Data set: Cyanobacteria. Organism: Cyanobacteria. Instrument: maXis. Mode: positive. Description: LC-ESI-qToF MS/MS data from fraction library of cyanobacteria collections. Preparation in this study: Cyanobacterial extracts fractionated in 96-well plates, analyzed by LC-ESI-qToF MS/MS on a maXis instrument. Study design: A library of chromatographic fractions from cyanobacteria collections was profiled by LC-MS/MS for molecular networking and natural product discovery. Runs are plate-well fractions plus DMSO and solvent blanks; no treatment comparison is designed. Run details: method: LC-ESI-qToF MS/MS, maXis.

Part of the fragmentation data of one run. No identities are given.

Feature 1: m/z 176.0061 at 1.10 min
m/z (Th) | intensity
--- | ---
82.9739 | 0.05
97.0162 | 0.06
97.0417 | 0.06
97.8626 | 0.06
97.9197 | 0.05
97.9953 | 0.48
98.9975 | 0.07
101.0039 | 0.23
107.0008 | 0.99
107.9994 | 0.15
108.9948 | 0.06
112.0867 | 0.06
116.0050 | 0.67
117.0050 | 0.07
117.8452 | 0.05
118.0008 | 0.06
118.9471 | 0.06
125.0104 | 0.12
136.9198 | 0.07
137.0019 | 0.91
137.9968 | 0.16
138.9945 | 0.14
140.0089 | 0.06
145.9040 | 0.07
146.0058 | 1.00
147.0057 | 0.14
148.0094 | 0.08
155.0052 | 0.06
158.1190 | 0.07
164.9484 | 0.05

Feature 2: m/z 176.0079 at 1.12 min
m/z (Th) | intensity
--- | ---
90.9859 | 0.08
97.8979 | 0.04
97.9767 | 0.05
97.9938 | 0.24
98.9905 | 0.05
101.0026 | 0.33
101.0348 | 0.04
106.9999 | 0.77
107.9965 | 0.09
110.0102 | 0.07
116.0037 | 0.64
116.1130 | 0.04
117.0046 | 0.06
118.0007 | 0.05
118.9470 | 0.04
125.0105 | 0.14
128.9542 | 0.04
134.9550 | 0.04
136.8452 | 0.03
137.0006 | 1.00
137.0291 | 0.04
138.0005 | 0.09
139.0126 | 0.04
140.0083 | 0.04
140.1063 | 0.04
142.8655 | 0.05
143.0368 | 0.05
146.0071 | 0.90
147.0062 | 0.09
148.0033 | 0.11
158.0015 | 0.04
158.1149 | 0.05
174.1251 | 0.04

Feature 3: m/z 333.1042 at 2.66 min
m/z (Th) | intensity
--- | ---
119.0359 | 0.07
134.9573 | 0.05
154.1170 | 0.06
176.1153 | 0.06
179.9664 | 0.10
202.1380 | 0.07
211.0304 | 0.06
218.0764 | 0.06
220.0562 | 0.22
221.8946 | 0.08
229.1302 | 0.05
233.2259 | 0.07
241.0717 | 0.07
253.1138 | 0.06
254.2450 | 0.05
255.0895 | 0.05
256.9669 | 0.27
257.9668 | 0.06
262.1504 | 0.08
264.0898 | 0.06
276.9848 | 0.07
284.1157 | 0.07
293.2147 | 0.06
294.6848 | 0.07
302.0938 | 0.07
303.0933 | 0.08
307.0737 | 0.06
313.0638 | 0.11
314.2610 | 0.06
315.0892 | 0.06
317.0179 | 0.07
317.0852 | 0.07
322.1785 | 0.08
331.0969 | 0.06
331.2114 | 0.05
333.1062 | 1.00

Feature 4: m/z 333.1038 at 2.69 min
m/z (Th) | intensity
--- | ---
114.0577 | 0.04
128.0701 | 0.03
161.0435 | 0.05
164.0347 | 0.04
177.0354 | 0.03
178.0506 | 0.05
178.9557 | 0.03
179.9458 | 0.04
197.9722 | 0.05
218.8645 | 0.03
220.0590 | 0.09
228.0565 | 0.04
237.0178 | 0.03
244.0338 | 0.04
247.1390 | 0.03
248.0844 | 0.04
261.1464 | 0.04
261.9959 | 0.04
276.1909 | 0.03
284.0722 | 0.03
291.0997 | 0.03
295.0811 | 0.04
299.0966 | 0.03
301.0823 | 0.14
302.0685 | 0.03
303.0925 | 0.06
303.1357 | 0.04
304.0994 | 0.05
313.0958 | 0.03
315.0992 | 0.04
316.0961 | 0.05
316.1869 | 0.03
331.1497 | 0.03
331.2081 | 0.05
331.2547 | 0.03
333.1052 | 1.00

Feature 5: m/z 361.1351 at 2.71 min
m/z (Th) | intensity
--- | ---
113.0358 | 0.05
129.0987 | 0.04
136.0619 | 0.06
155.1015 | 0.05
178.0476 | 0.30
179.0048 | 0.05
179.0501 | 0.06
195.1369 | 0.06
201.1181 | 0.05
206.0782 | 0.09
207.0008 | 0.05
220.0964 | 0.05
221.1513 | 0.05
227.1153 | 0.05
247.1107 | 0.05
248.0900 | 0.14
249.1006 | 0.05
251.0385 | 0.05
253.1517 | 0.05
257.1111 | 0.05
259.1664 | 0.05
276.0651 | 0.05
279.1078 | 0.05
280.0459 | 0.06
282.2776 | 0.05
311.0598 | 0.05
312.8553 | 0.05
318.0956 | 0.05
323.2076 | 0.05
343.1351 | 0.08
344.8610 | 0.05
345.0716 | 0.05
345.1529 | 0.06
359.1461 | 0.05
359.2708 | 0.05
361.1381 | 1.00

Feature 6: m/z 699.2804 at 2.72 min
m/z (Th) | intensity
--- | ---
141.0993 | 0.03
178.0465 | 0.17
206.0797 | 0.11
248.0880 | 0.05
301.0766 | 0.04
302.0868 | 0.04
334.1393 | 0.03
343.1282 | 0.06
361.1373 | 1.00
362.1396 | 0.25
364.1159 | 0.04
389.0564 | 0.03

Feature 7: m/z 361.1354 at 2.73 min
m/z (Th) | intensity
--- | ---
101.0545 | 0.02
124.0470 | 0.03
155.9745 | 0.03
172.0569 | 0.04
176.0490 | 0.03
178.0474 | 0.29
179.0509 | 0.07
204.0229 | 0.03
206.0736 | 0.04
206.0916 | 0.05
209.0463 | 0.03
211.9297 | 0.03
212.9910 | 0.03
247.0696 | 0.03
247.1728 | 0.03
248.0884 | 0.10
253.1323 | 0.03
282.1568 | 0.03
285.0548 | 0.03
285.0864 | 0.03
293.2072 | 0.03
301.0794 | 0.08
305.1700 | 0.03
312.1408 | 0.02
317.0807 | 0.03
320.0529 | 0.03
325.0839 | 0.05
331.1416 | 0.03
334.1169 | 0.03
343.1299 | 0.04
344.1303 | 0.04
344.1846 | 0.02
349.7469 | 0.03
350.0818 | 0.03
359.2015 | 0.03
361.1369 | 1.00

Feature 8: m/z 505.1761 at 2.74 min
m/z (Th) | intensity
--- | ---
113.9979 | 0.11
114.0914 | 0.12
137.0602 | 0.11
151.1133 | 0.11
156.0715 | 0.15
184.0759 | 0.12
201.1009 | 0.11
210.0600 | 0.11
214.1103 | 0.11
226.0845 | 0.13
253.1481 | 0.16
257.1330 | 0.13
258.0973 | 0.13
259.0723 | 0.11
281.0718 | 0.12
286.1249 | 0.14
289.1268 | 0.12
299.1790 | 0.12
309.1689 | 0.11
321.1181 | 0.11
328.2121 | 0.20
342.2166 | 0.13
361.1451 | 0.11
367.2265 | 0.12
377.1909 | 0.12
389.1106 | 0.11
395.1657 | 0.11
397.2503 | 0.19
398.2571 | 0.12
400.2026 | 0.11
425.1821 | 0.15
460.1554 | 0.13
498.7431 | 0.11
502.2962 | 0.22
503.2969 | 0.13
505.1736 | 1.00

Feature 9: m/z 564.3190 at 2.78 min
m/z (Th) | intensity
--- | ---
135.1159 | 0.21
166.0849 | 0.13
216.1100 | 0.13
217.0997 | 0.16
219.1078 | 0.15
223.1000 | 0.19
227.1356 | 0.14
229.0908 | 0.18
243.0812 | 0.14
269.0873 | 0.15
273.1088 | 0.13
276.1320 | 0.18
285.1569 | 0.15
361.1318 | 0.13
367.1737 | 0.14
370.1804 | 0.14
400.1862 | 0.16
434.1922 | 0.19
468.2863 | 0.14
469.2764 | 0.14
484.2737 | 0.14
502.2705 | 0.13
516.3105 | 0.17
517.2975 | 0.14
518.2817 | 0.57
519.2844 | 0.19
520.2803 | 0.16
524.1321 | 0.13
530.3183 | 0.68
546.2449 | 0.14
550.2610 | 0.21
553.2752 | 0.14
561.1554 | 0.20
561.2137 | 0.15
562.3137 | 0.48
564.3225 | 1.00

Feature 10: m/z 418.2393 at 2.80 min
m/z (Th) | intensity
--- | ---
109.0634 | 0.13
123.1143 | 0.11
131.0071 | 0.11
133.0622 | 0.10
135.0824 | 0.11
136.0654 | 0.16
137.0474 | 0.11
163.0793 | 0.11
185.0065 | 0.11
191.0323 | 0.12
193.0145 | 0.10
207.1359 | 0.12
219.0995 | 0.39
222.0849 | 0.11
223.1118 | 0.11
228.0570 | 0.11
232.0491 | 0.10
233.0874 | 0.12
250.1385 | 0.11
263.1635 | 0.11
267.0895 | 0.15
275.1951 | 0.15
290.1100 | 0.11
317.1038 | 0.11
336.1762 | 0.11
339.0959 | 0.12
358.1925 | 0.12
364.2156 | 0.11
370.0823 | 0.11
376.2000 | 0.66
386.6831 | 0.12
395.0726 | 0.12
399.0959 | 0.12
415.1998 | 0.16
416.2072 | 0.15
418.2452 | 1.00

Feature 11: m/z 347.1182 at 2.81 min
m/z (Th) | intensity
--- | ---
114.0582 | 0.17
117.0716 | 0.08
124.0435 | 0.08
131.0849 | 0.13
136.0371 | 0.08
148.1165 | 0.09
149.0598 | 0.08
150.0549 | 0.09
156.0950 | 0.09
159.0443 | 0.08
166.9814 | 0.08
170.0287 | 0.12
177.0305 | 0.09
178.0449 | 0.08
190.0469 | 0.08
198.0865 | 0.08
223.0679 | 0.08
235.1735 | 0.08
239.0632 | 0.08
251.9801 | 0.10
268.1317 | 0.09
269.1719 | 0.13
275.1682 | 0.08
275.1962 | 0.22
277.1055 | 0.08
286.9377 | 0.08
287.0632 | 0.16
294.2142 | 0.17
300.1656 | 0.09
305.2746 | 0.08
315.0945 | 0.38
316.1205 | 0.09
324.0792 | 0.10
327.1653 | 0.09
345.1321 | 0.16
347.1203 | 1.00

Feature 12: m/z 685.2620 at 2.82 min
m/z (Th) | intensity
--- | ---
140.0316 | 0.07
153.0921 | 0.06
165.0946 | 0.08
178.0485 | 0.24
179.0457 | 0.09
203.0736 | 0.07
206.0802 | 0.07
212.0964 | 0.07
229.0893 | 0.07
233.1572 | 0.07
234.0701 | 0.11
257.0998 | 0.08
281.1123 | 0.07
287.0537 | 0.10
301.0797 | 0.07
306.9454 | 0.07
315.0932 | 0.18
316.0729 | 0.07
319.1414 | 0.07
343.1257 | 0.11
345.1414 | 0.53
346.1458 | 0.13
347.1206 | 0.87
348.1235 | 0.21
349.1288 | 0.08
349.1582 | 0.06
351.2159 | 0.07
361.1364 | 1.00
362.1404 | 0.32
363.1484 | 0.10
368.1493 | 0.07
393.2263 | 0.10
481.2118 | 0.07
488.1714 | 0.08
494.2341 | 0.07
560.2571 | 0.07

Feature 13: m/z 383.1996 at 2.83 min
m/z (Th) | intensity
--- | ---
105.0729 | 0.06
114.0508 | 0.08
150.0517 | 0.08
156.0231 | 0.06
167.0228 | 0.05
167.0817 | 0.06
181.0508 | 0.09
195.0974 | 0.06
198.0085 | 0.05
223.1192 | 0.08
226.1022 | 0.10
234.1199 | 0.10
234.1480 | 0.05
236.1380 | 0.07
251.1214 | 0.07
267.0673 | 0.07
305.0770 | 0.07
305.1152 | 0.07
308.9771 | 0.10
331.1931 | 0.07
337.1604 | 0.21
338.0954 | 0.05
338.1674 | 0.07
339.1656 | 0.05
341.2230 | 0.06
348.1372 | 0.05
348.1929 | 0.06
355.1620 | 0.05
363.2137 | 0.09
364.1754 | 0.06
365.1960 | 0.07
367.2669 | 0.07
381.1000 | 0.06
381.1866 | 0.11
381.2260 | 0.16
383.2019 | 1.00

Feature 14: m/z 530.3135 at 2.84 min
m/z (Th) | intensity
--- | ---
200.0910 | 0.15
201.0654 | 0.18
225.0988 | 0.19
226.1362 | 0.13
237.1048 | 0.17
254.1270 | 0.15
259.0754 | 0.18
266.1455 | 0.14
291.0812 | 0.22
311.1331 | 0.17
314.1491 | 0.16
315.1587 | 0.16
321.1641 | 0.18
321.1953 | 0.15
323.1803 | 0.24
332.1711 | 0.15
339.1677 | 0.14
365.1798 | 0.18
369.1764 | 0.14
398.1938 | 0.16
401.1995 | 0.23
415.2222 | 0.19
464.2550 | 0.16
468.2747 | 0.13
482.2595 | 0.27
484.2856 | 0.16
485.2543 | 0.14
486.2642 | 0.24
498.2565 | 0.13
498.2977 | 0.15
500.2349 | 0.15
514.2900 | 0.20
516.2716 | 0.16
527.2372 | 0.21
528.3096 | 1.00
530.3210 | 0.65

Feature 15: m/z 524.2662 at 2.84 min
m/z (Th) | intensity
--- | ---
114.0627 | 0.52
161.1338 | 0.47
187.0940 | 0.52
202.1196 | 0.52
217.0918 | 0.61
217.1212 | 0.46
225.1262 | 0.47
237.1112 | 0.46
250.1491 | 0.48
254.1270 | 0.48
265.1291 | 0.46
267.0874 | 0.47
294.1884 | 0.45
337.2034 | 0.49
340.0773 | 0.46
342.1865 | 0.61
344.1988 | 0.60
345.1508 | 0.47
353.1644 | 0.67
367.1690 | 0.55
394.1851 | 0.52
397.1783 | 0.74
399.6906 | 0.47
409.1967 | 0.97
409.2369 | 0.48
452.2517 | 0.48
466.2180 | 0.56
474.2424 | 0.75
482.2605 | 0.56
491.2075 | 0.48
496.2118 | 0.60
506.2658 | 0.49
521.2626 | 0.67
522.1998 | 0.57
522.2567 | 1.00
522.3145 | 0.64

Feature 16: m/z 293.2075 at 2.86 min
m/z (Th) | intensity
--- | ---
95.0513 | 0.12
107.0885 | 0.11
125.0998 | 0.11
139.0453 | 0.13
139.0985 | 0.11
142.1347 | 0.13
147.0844 | 0.11
148.0365 | 0.17
150.0567 | 0.19
150.0744 | 0.11
158.0372 | 0.13
160.1337 | 0.47
163.0636 | 0.14
164.0337 | 0.18
165.0844 | 0.17
165.1304 | 0.11
167.1056 | 0.18
171.0991 | 0.18
175.1460 | 0.13
179.1469 | 0.17
180.0699 | 0.37
181.1208 | 0.19
203.9960 | 0.13
205.0984 | 0.14
208.0594 | 0.12
213.0303 | 0.12
223.1094 | 0.12
229.1933 | 0.11
233.0911 | 0.20
261.0872 | 1.00
262.0876 | 0.14
265.0911 | 0.11
273.1193 | 0.13
275.2000 | 0.53
276.2032 | 0.15
293.2092 | 0.26

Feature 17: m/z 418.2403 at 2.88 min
m/z (Th) | intensity
--- | ---
115.0674 | 0.02
117.0686 | 0.03
140.0738 | 0.02
172.0997 | 0.03
189.1099 | 0.02
193.1225 | 0.03
204.1009 | 0.03
207.1019 | 0.02
223.1300 | 0.04
225.1106 | 0.02
237.1258 | 0.03
255.1255 | 0.03
259.0645 | 0.03
260.0907 | 0.03
275.1976 | 0.07
279.1622 | 0.02
288.0505 | 0.02
288.1382 | 0.03
303.0941 | 0.06
304.0345 | 0.02
304.0890 | 0.03
309.1378 | 0.03
315.1622 | 0.03
342.1524 | 0.03
344.2126 | 0.03
368.1880 | 0.03
376.1974 | 0.30
376.2446 | 0.03
377.2023 | 0.09
399.2361 | 0.03
400.0515 | 0.03
401.2334 | 0.03
415.1865 | 0.04
416.1670 | 0.03
416.2157 | 0.17
418.2448 | 1.00

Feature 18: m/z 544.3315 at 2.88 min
m/z (Th) | intensity
--- | ---
50.0577 | 0.08
199.0889 | 0.13
208.0305 | 0.09
217.0954 | 0.10
237.0969 | 0.09
240.1253 | 0.10
255.1732 | 0.09
271.1429 | 0.09
273.1890 | 0.11
283.1596 | 0.08
298.1563 | 0.10
315.1618 | 0.14
322.1915 | 0.11
323.1684 | 0.13
333.1570 | 0.08
346.1840 | 0.09
354.1857 | 0.11
357.2084 | 0.18
369.2222 | 0.11
374.1975 | 0.11
375.2156 | 0.10
386.2026 | 0.14
414.2010 | 0.09
415.1814 | 0.09
433.2355 | 0.11
464.2000 | 0.09
469.1940 | 0.09
484.2849 | 0.10
498.2933 | 0.09
499.2483 | 0.08
511.2431 | 0.09
512.3080 | 0.24
526.3238 | 0.17
542.1623 | 0.13
542.2869 | 0.25
544.3336 | 1.00

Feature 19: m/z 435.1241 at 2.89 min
m/z (Th) | intensity
--- | ---
124.0776 | 0.08
136.0632 | 0.08
137.0692 | 0.07
137.1321 | 0.07
140.0691 | 0.07
150.0547 | 0.13
209.0936 | 0.07
215.1142 | 0.07
217.9979 | 0.07
225.1225 | 0.07
239.1890 | 0.07
248.1016 | 0.08
249.0891 | 0.07
251.0963 | 0.10
262.1256 | 0.07
283.1352 | 0.08
287.1699 | 0.09
289.1759 | 0.08
302.0708 | 0.08
313.1206 | 0.07
356.0801 | 0.07
357.1057 | 0.08
357.1433 | 0.07
358.2119 | 0.08
361.1586 | 0.07
371.1744 | 0.07
381.1562 | 0.07
399.1575 | 0.18
400.1629 | 0.10
411.2626 | 0.09
414.2617 | 0.08
418.2449 | 0.10
419.4242 | 0.08
432.1912 | 0.08
433.2200 | 0.11
435.1278 | 1.00

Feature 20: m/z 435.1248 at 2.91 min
m/z (Th) | intensity
--- | ---
93.0602 | 0.03
112.0781 | 0.03
114.0548 | 0.04
124.0746 | 0.03
135.0458 | 0.03
137.0576 | 0.05
147.0481 | 0.03
150.0559 | 0.04
152.0752 | 0.03
153.0553 | 0.05
153.0780 | 0.04
155.1097 | 0.04
182.0798 | 0.04
189.1346 | 0.03
197.1188 | 0.04
205.9984 | 0.03
230.0930 | 0.03
233.1207 | 0.04
246.1071 | 0.04
252.1348 | 0.04
273.1422 | 0.03
291.1960 | 0.04
322.1248 | 0.05
345.1244 | 0.03
347.1999 | 0.04
353.1944 | 0.03
365.4476 | 0.03
392.2133 | 0.04
392.2670 | 0.03
398.2155 | 0.03
403.1815 | 0.04
411.2105 | 0.05
418.2551 | 0.11
430.2086 | 0.04
433.2690 | 0.04
435.1304 | 1.00

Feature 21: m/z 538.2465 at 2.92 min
m/z (Th) | intensity
--- | ---
164.0841 | 0.08
186.0881 | 0.08
201.0740 | 0.08
207.1106 | 0.09
211.1557 | 0.11
214.1555 | 0.08
217.0885 | 0.11
221.1583 | 0.11
230.0568 | 0.10
237.0647 | 0.09
261.1219 | 0.08
287.1128 | 0.08
292.1250 | 0.09
325.1687 | 0.09
352.2167 | 0.08
372.6940 | 0.09
381.1936 | 0.10
382.1203 | 0.08
406.1690 | 0.08
408.1494 | 0.13
409.1655 | 0.17
423.1755 | 0.23
424.2092 | 0.11
426.2083 | 0.09
437.2562 | 0.09
440.2174 | 0.08
481.2091 | 0.13
506.2224 | 0.23
507.2383 | 0.10
518.2891 | 0.12
522.2977 | 0.09
535.1513 | 0.08
535.2729 | 0.08
536.2449 | 0.08
536.3174 | 0.14
538.2507 | 1.00

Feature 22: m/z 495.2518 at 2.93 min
m/z (Th) | intensity
--- | ---
120.0915 | 0.11
131.0756 | 0.08
137.1369 | 0.08
181.0882 | 0.13
190.1264 | 0.07
204.0869 | 0.07
227.1168 | 0.08
231.1051 | 0.08
261.1786 | 0.09
267.0967 | 0.07
284.1842 | 0.08
300.0931 | 0.08
304.2777 | 0.08
323.1295 | 0.08
333.1418 | 0.08
351.2117 | 0.11
355.2176 | 0.08
358.1370 | 0.07
381.1954 | 0.08
383.2452 | 0.07
400.1315 | 0.08
403.2056 | 0.08
417.1055 | 0.10
423.2246 | 0.07
453.1398 | 0.08
455.1069 | 0.08
455.2173 | 0.08
456.2561 | 0.08
461.2006 | 0.08
477.2419 | 0.19
479.2411 | 0.08
485.3052 | 0.08
493.2427 | 0.07
493.2760 | 0.11
493.3203 | 0.13
495.2540 | 1.00

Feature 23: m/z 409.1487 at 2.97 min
m/z (Th) | intensity
--- | ---
123.1188 | 0.25
136.0368 | 0.26
136.0647 | 0.72
137.0993 | 0.25
147.1189 | 0.32
155.1075 | 0.28
159.1267 | 0.30
161.1104 | 0.27
168.0857 | 0.26
176.0736 | 0.27
178.0591 | 0.33
187.1205 | 0.33
221.1017 | 0.26
223.1744 | 0.26
225.0895 | 0.27
241.1808 | 0.34
242.1814 | 0.42
251.1236 | 0.42
257.1056 | 0.26
268.0920 | 0.27
273.1155 | 0.27
277.0287 | 0.28
279.1706 | 0.28
293.2132 | 0.46
294.2172 | 0.35
329.1141 | 0.36
330.1847 | 0.42
333.6860 | 0.29
343.1418 | 0.27
351.6861 | 0.28
365.1936 | 0.92
367.1775 | 0.56
391.2073 | 0.30
407.2127 | 0.33
407.2480 | 0.36
409.1491 | 1.00

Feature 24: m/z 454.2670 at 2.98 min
m/z (Th) | intensity
--- | ---
116.0575 | 0.06
134.0587 | 0.06
135.0447 | 0.12
164.0657 | 0.06
166.0885 | 0.14
166.1132 | 0.07
195.0026 | 0.06
195.0959 | 0.06
213.1083 | 0.08
220.0881 | 0.09
235.1141 | 0.06
239.1136 | 0.09
240.0721 | 0.06
242.1052 | 0.07
248.0985 | 0.11
261.1246 | 0.06
278.1382 | 0.09
279.1522 | 0.11
287.1190 | 0.06
322.0510 | 0.06
327.0615 | 0.07
338.1367 | 0.06
347.1492 | 0.06
353.2137 | 0.06
376.1328 | 0.10
397.7029 | 0.06
408.2637 | 0.07
410.2697 | 0.09
413.1706 | 0.07
416.1950 | 0.06
420.2740 | 0.08
422.2194 | 0.06
426.2765 | 0.06
451.1432 | 1.00
451.2311 | 0.06
452.1448 | 0.76

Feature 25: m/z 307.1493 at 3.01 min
m/z (Th) | intensity
--- | ---
107.0162 | 0.09
107.0820 | 0.09
111.0440 | 0.09
114.0494 | 0.09
121.0679 | 0.09
138.0540 | 0.09
150.0553 | 0.10
159.0538 | 0.12
159.0832 | 0.11
160.0993 | 0.11
162.0427 | 0.10
166.0470 | 0.09
173.0978 | 0.10
176.0655 | 0.11
190.1615 | 0.09
194.0771 | 0.25
195.0873 | 0.11
200.0564 | 0.09
212.0957 | 0.10
230.9616 | 0.18
231.1347 | 0.10
231.1770 | 0.09
233.0988 | 0.20
237.8152 | 0.09
255.1060 | 0.09
261.0876 | 0.60
262.0932 | 0.09
266.1506 | 0.10
280.0699 | 0.11
289.1423 | 0.09
289.1785 | 0.14
291.2004 | 0.16
296.1112 | 0.09
305.0686 | 0.09
305.1583 | 0.14
307.1521 | 1.00

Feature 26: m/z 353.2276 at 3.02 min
m/z (Th) | intensity
--- | ---
106.0735 | 0.05
126.0765 | 0.05
129.0763 | 0.04
149.0982 | 0.05
153.0891 | 0.05
157.0154 | 0.04
158.0592 | 0.05
161.1127 | 0.05
163.0046 | 0.04
163.1157 | 0.05
169.0903 | 0.04
173.0873 | 0.04
199.0249 | 0.04
216.0952 | 0.04
220.9210 | 0.04
223.1020 | 0.05
238.1097 | 0.04
241.1709 | 0.04
250.0514 | 0.05
253.1237 | 0.05
257.1499 | 0.04
262.1186 | 0.05
273.1513 | 0.04
275.1111 | 0.04
291.1917 | 0.04
301.0890 | 0.04
303.1118 | 0.05
306.0631 | 0.04
315.1862 | 0.06
317.2133 | 0.04
333.2043 | 0.06
335.2334 | 0.07
350.3512 | 0.04
351.1697 | 0.09
351.2146 | 0.23
353.2313 | 1.00

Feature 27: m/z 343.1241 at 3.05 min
m/z (Th) | intensity
--- | ---
105.0700 | 0.09
107.0841 | 0.06
125.1001 | 0.06
147.0237 | 0.08
149.0497 | 0.06
159.1267 | 0.08
161.0876 | 0.07
173.1158 | 0.07
185.1391 | 0.08
195.1420 | 0.07
210.1562 | 0.11
215.1139 | 0.07
223.1357 | 0.06
229.0947 | 0.07
240.0664 | 0.07
240.2311 | 0.08
241.1928 | 0.06
243.1743 | 0.08
249.1464 | 0.08
258.0283 | 0.06
263.1585 | 0.10
269.8506 | 0.07
279.2084 | 0.07
291.1895 | 0.10
297.1805 | 0.08
298.1725 | 0.06
305.1696 | 0.11
306.1643 | 0.07
307.1991 | 0.11
308.2286 | 0.07
309.2113 | 0.12
314.9641 | 0.06
325.2290 | 0.06
327.1704 | 0.07
341.1989 | 0.21
343.1288 | 1.00

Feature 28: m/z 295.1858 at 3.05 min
m/z (Th) | intensity
--- | ---
99.0808 | 0.13
102.0936 | 0.10
113.0636 | 0.11
141.0879 | 0.09
142.1231 | 0.11
157.1228 | 0.09
158.9686 | 0.10
160.1352 | 0.32
163.0759 | 0.09
169.1034 | 0.11
171.0623 | 0.11
171.1062 | 0.09
175.0771 | 0.11
177.0014 | 0.13
179.1385 | 0.09
184.9930 | 0.10
196.0640 | 0.11
204.1177 | 0.09
209.0933 | 0.12
228.0330 | 0.10
247.1646 | 0.10
255.1125 | 0.10
261.0826 | 0.12
261.1481 | 0.09
261.2146 | 0.11
262.1446 | 0.15
268.1636 | 0.09
275.2021 | 0.09
278.2087 | 0.09
279.2383 | 0.10
287.2976 | 0.10
288.1548 | 0.10
293.1733 | 0.18
293.2065 | 0.14
293.2430 | 0.41
295.1882 | 1.00

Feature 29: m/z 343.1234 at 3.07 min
m/z (Th) | intensity
--- | ---
94.9619 | 0.06
133.0967 | 0.05
135.1195 | 0.06
145.0989 | 0.05
159.0840 | 0.06
171.1014 | 0.05
175.1666 | 0.05
179.0772 | 0.06
184.1362 | 0.05
185.1418 | 0.05
188.0742 | 0.05
195.1458 | 0.05
209.0502 | 0.05
209.0904 | 0.05
209.1537 | 0.05
231.1802 | 0.06
233.1323 | 0.05
237.1531 | 0.05
240.2322 | 0.12
245.1607 | 0.09
255.1125 | 0.05
263.1253 | 0.14
264.1315 | 0.07
265.1423 | 0.05
279.2018 | 0.05
284.0964 | 0.05
292.1298 | 0.06
295.0750 | 0.06
301.1756 | 0.05
305.1740 | 0.06
310.2122 | 0.05
323.1228 | 0.05
327.2017 | 0.07
329.1406 | 0.05
341.2369 | 0.05
343.1277 | 1.00

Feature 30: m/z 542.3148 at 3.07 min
m/z (Th) | intensity
--- | ---
114.0537 | 0.04
122.0790 | 0.04
135.1241 | 0.04
157.0979 | 0.04
176.1026 | 0.04
208.1049 | 0.04
225.0626 | 0.04
251.1496 | 0.04
270.1644 | 0.04
278.1092 | 0.04
278.1556 | 0.06
309.1863 | 0.05
316.0435 | 0.04
323.0656 | 0.05
331.0959 | 0.08
331.1046 | 0.09
344.1969 | 0.05
345.1288 | 0.07
369.1865 | 0.06
382.1768 | 0.04
386.1865 | 0.05
391.3290 | 0.05
405.2495 | 0.04
434.2155 | 0.08
441.1729 | 0.08
443.1774 | 0.04
464.2637 | 0.05
480.9924 | 0.04
482.2542 | 0.05
483.2520 | 0.04
485.2881 | 0.05
499.2854 | 0.05
512.2413 | 0.04
527.2906 | 0.05
540.2716 | 0.07
542.3207 | 1.00

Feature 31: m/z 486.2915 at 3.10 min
m/z (Th) | intensity
--- | ---
151.1112 | 0.35
205.1344 | 0.19
213.0997 | 0.24
223.1200 | 0.24
237.1364 | 0.26
239.1230 | 0.19
253.1703 | 0.21
258.1739 | 0.20
263.1534 | 0.19
267.1469 | 0.19
268.1509 | 0.24
282.1633 | 0.25
296.1896 | 0.20
300.1793 | 0.20
315.2107 | 0.40
325.2131 | 0.23
339.2018 | 0.32
352.2048 | 0.19
353.2040 | 0.26
366.2136 | 0.26
367.2242 | 0.18
368.1938 | 0.23
420.2614 | 0.21
426.2403 | 0.29
434.2763 | 0.52
435.2832 | 0.18
440.2909 | 0.95
441.2941 | 0.38
450.2746 | 0.24
458.3010 | 0.33
459.3022 | 0.22
460.2793 | 0.42
468.2868 | 1.00
469.2881 | 0.42
484.2777 | 0.38
486.2863 | 0.24

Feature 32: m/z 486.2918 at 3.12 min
m/z (Th) | intensity
--- | ---
211.1254 | 0.08
223.1217 | 0.07
227.1167 | 0.09
237.1368 | 0.07
238.1357 | 0.07
239.1455 | 0.10
241.1319 | 0.08
251.1525 | 0.07
253.1337 | 0.09
265.1700 | 0.07
268.1453 | 0.09
307.1794 | 0.06
310.1911 | 0.09
321.1851 | 0.07
324.2066 | 0.16
325.2108 | 0.16
334.1884 | 0.08
335.1981 | 0.06
352.2025 | 0.11
353.2041 | 0.08
354.2136 | 0.06
366.2180 | 0.14
406.2871 | 0.09
420.2676 | 0.09
422.2788 | 0.17
423.2793 | 0.08
434.2780 | 0.20
435.2852 | 0.12
440.2901 | 0.46
441.2939 | 0.14
450.2738 | 0.10
466.2656 | 0.07
468.2848 | 1.00
469.2887 | 0.37
470.2944 | 0.09
486.2936 | 0.23

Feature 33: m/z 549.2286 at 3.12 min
m/z (Th) | intensity
--- | ---
139.1003 | 0.10
173.0637 | 0.14
177.0620 | 0.10
202.1100 | 0.11
208.1735 | 0.11
212.1071 | 0.11
227.0604 | 0.10
247.1174 | 0.09
248.0908 | 0.13
258.1717 | 0.15
267.1491 | 0.11
276.0854 | 0.10
282.1666 | 0.10
308.1897 | 0.10
339.1589 | 0.15
340.1709 | 0.13
341.1292 | 0.09
341.1660 | 0.10
351.2715 | 0.11
353.2131 | 0.10
362.1187 | 0.10
366.2281 | 0.11
379.2350 | 0.12
381.1396 | 0.13
397.1866 | 0.11
404.2114 | 0.10
437.1466 | 0.10
468.1807 | 0.11
496.6855 | 0.10
513.2559 | 0.13
516.2726 | 0.09
528.2982 | 0.09
531.2812 | 0.11
546.3058 | 0.13
547.2809 | 0.10
549.2329 | 1.00

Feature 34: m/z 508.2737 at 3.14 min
m/z (Th) | intensity
--- | ---
164.1064 | 0.11
189.1287 | 0.10
199.1317 | 0.13
209.0702 | 0.12
243.0780 | 0.12
261.0505 | 0.11
277.1113 | 0.11
291.2055 | 0.10
299.1625 | 0.10
309.2024 | 0.11
319.1938 | 0.12
325.1917 | 0.10
325.2432 | 0.10
329.1621 | 0.11
335.2017 | 0.10
350.2062 | 0.15
375.1899 | 0.13
377.1683 | 0.20
381.1952 | 0.20
394.2126 | 0.11
405.1683 | 0.14
407.1841 | 0.12
432.2393 | 0.11
446.1988 | 0.11
459.2915 | 0.10
468.1940 | 0.10
468.6978 | 0.12
471.2338 | 0.12
472.2498 | 0.17
476.2650 | 0.19
477.2341 | 0.10
487.6778 | 0.10
488.2492 | 0.15
503.1982 | 0.11
506.2634 | 1.00
508.2722 | 0.65

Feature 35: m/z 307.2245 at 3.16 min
m/z (Th) | intensity
--- | ---
107.0504 | 0.08
115.0736 | 0.15
123.0839 | 0.08
125.0622 | 0.08
131.0856 | 0.12
136.9758 | 0.07
165.1288 | 0.10
173.1292 | 0.08
179.1410 | 0.09
181.1219 | 0.10
190.1204 | 0.07
220.1058 | 0.07
223.0791 | 0.09
224.9460 | 0.10
228.0779 | 0.08
233.0684 | 0.08
235.1701 | 0.08
245.0609 | 0.10
249.1420 | 0.09
255.1716 | 0.09
257.1891 | 0.09
258.0686 | 0.13
260.0935 | 0.09
263.2001 | 0.09
264.9576 | 0.09
269.1254 | 0.10
271.3067 | 0.08
273.1866 | 0.15
275.2028 | 0.42
276.1994 | 0.16
287.1559 | 0.10
289.1804 | 0.08
291.1945 | 0.21
305.1432 | 0.13
305.1721 | 0.98
307.2274 | 1.00

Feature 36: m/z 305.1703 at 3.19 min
m/z (Th) | intensity
--- | ---
100.0135 | 0.03
105.0718 | 0.04
107.0448 | 0.03
117.0732 | 0.07
119.0902 | 0.04
129.0740 | 0.03
139.0909 | 0.03
145.0401 | 0.03
145.0952 | 0.03
149.1296 | 0.03
153.0569 | 0.03
153.0988 | 0.05
165.1425 | 0.03
166.0488 | 0.03
167.1092 | 0.03
169.0204 | 0.04
173.1290 | 0.03
175.1479 | 0.03
189.1653 | 0.04
201.0056 | 0.03
224.1617 | 0.03
226.1110 | 0.04
230.9681 | 0.03
245.1185 | 0.04
247.1623 | 0.04
248.0501 | 0.04
250.1887 | 0.03
260.0867 | 0.03
262.0347 | 0.04
265.7058 | 0.03
275.1996 | 0.05
284.1299 | 0.04
287.1667 | 0.06
303.1200 | 0.03
303.1577 | 0.11
305.1725 | 1.00

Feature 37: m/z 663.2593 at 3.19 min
m/z (Th) | intensity
--- | ---
111.0480 | 0.06
125.0554 | 0.08
136.0365 | 0.08
136.0783 | 0.06
224.0575 | 0.08
229.0823 | 0.08
245.0918 | 0.07
277.1672 | 0.06
319.1720 | 0.06
335.1915 | 0.06
343.1261 | 1.00
343.2290 | 0.07
344.1268 | 0.40
345.1314 | 0.09
349.1752 | 0.08
351.9055 | 0.07
356.1917 | 0.06
365.2333 | 0.10
366.2454 | 0.07
381.1957 | 0.07
407.2368 | 0.07
412.1737 | 0.08
429.2584 | 0.07
449.2122 | 0.08
455.2664 | 0.07
461.2286 | 0.07
466.1938 | 0.08
469.2012 | 0.07
525.7047 | 0.07
557.3155 | 0.07
566.2274 | 0.07
579.2441 | 0.11
617.3762 | 0.09
627.8006 | 0.09
661.1975 | 0.07
661.3218 | 0.08

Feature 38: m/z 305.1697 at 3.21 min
m/z (Th) | intensity
--- | ---
113.0593 | 0.03
121.1070 | 0.03
129.0695 | 0.03
145.1049 | 0.03
151.1090 | 0.03
157.0977 | 0.03
177.1362 | 0.03
181.9960 | 0.04
202.1468 | 0.03
209.0815 | 0.03
212.0840 | 0.03
223.0927 | 0.04
224.2006 | 0.03
231.1527 | 0.03
233.1546 | 0.03
235.0924 | 0.03
237.1682 | 0.03
245.1137 | 0.03
254.0329 | 0.03
258.1196 | 0.04
271.1761 | 0.05
273.1890 | 0.03
275.2047 | 0.03
277.1210 | 0.03
278.1288 | 0.03
279.2546 | 0.03
283.0943 | 0.03
286.1822 | 0.04
288.2093 | 0.03
289.0974 | 0.03
289.1801 | 0.05
290.2066 | 0.03
301.2374 | 0.03
302.2776 | 0.03
303.1635 | 0.04
305.1718 | 1.00

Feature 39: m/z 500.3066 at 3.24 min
m/z (Th) | intensity
--- | ---
223.1246 | 0.12
224.1193 | 0.12
239.1564 | 0.11
282.1633 | 0.11
307.1834 | 0.10
310.1880 | 0.12
320.1735 | 0.10
321.1846 | 0.10
338.1865 | 0.25
339.1916 | 0.16
352.1995 | 0.41
353.2025 | 0.17
366.2154 | 0.17
367.2245 | 0.14
381.2505 | 0.24
390.2544 | 0.11
408.2668 | 0.29
409.2631 | 0.13
420.2656 | 0.52
421.2662 | 0.22
426.2737 | 1.00
427.2788 | 0.39
434.2807 | 0.30
435.2813 | 0.11
436.2592 | 0.61
437.2582 | 0.20
440.2885 | 0.17
441.2943 | 0.17
450.2731 | 0.21
452.2899 | 0.11
454.2707 | 0.25
455.2711 | 0.14
468.2845 | 0.49
469.2817 | 0.22
472.3246 | 0.12
500.3044 | 0.10

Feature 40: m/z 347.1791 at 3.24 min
m/z (Th) | intensity
--- | ---
137.1365 | 0.05
142.0513 | 0.07
145.1071 | 0.08
147.0743 | 0.05
157.0978 | 0.05
162.9733 | 0.09
165.1657 | 0.07
168.0882 | 0.05
169.0542 | 0.06
169.1085 | 0.08
173.0952 | 0.05
179.1624 | 0.06
189.0871 | 0.08
191.1478 | 0.05
195.0068 | 0.06
209.1277 | 0.06
225.1281 | 0.06
241.2514 | 0.07
246.0960 | 0.05
249.1860 | 0.05
253.0638 | 0.06
257.1533 | 0.06
257.1979 | 0.06
259.1350 | 0.05
263.0924 | 0.07
267.1350 | 0.06
267.1611 | 0.06
267.2000 | 0.06
268.1114 | 0.08
297.1096 | 0.10
299.1949 | 0.08
303.1552 | 0.10
309.2037 | 0.06
311.2220 | 0.06
345.6715 | 0.06
347.1820 | 1.00
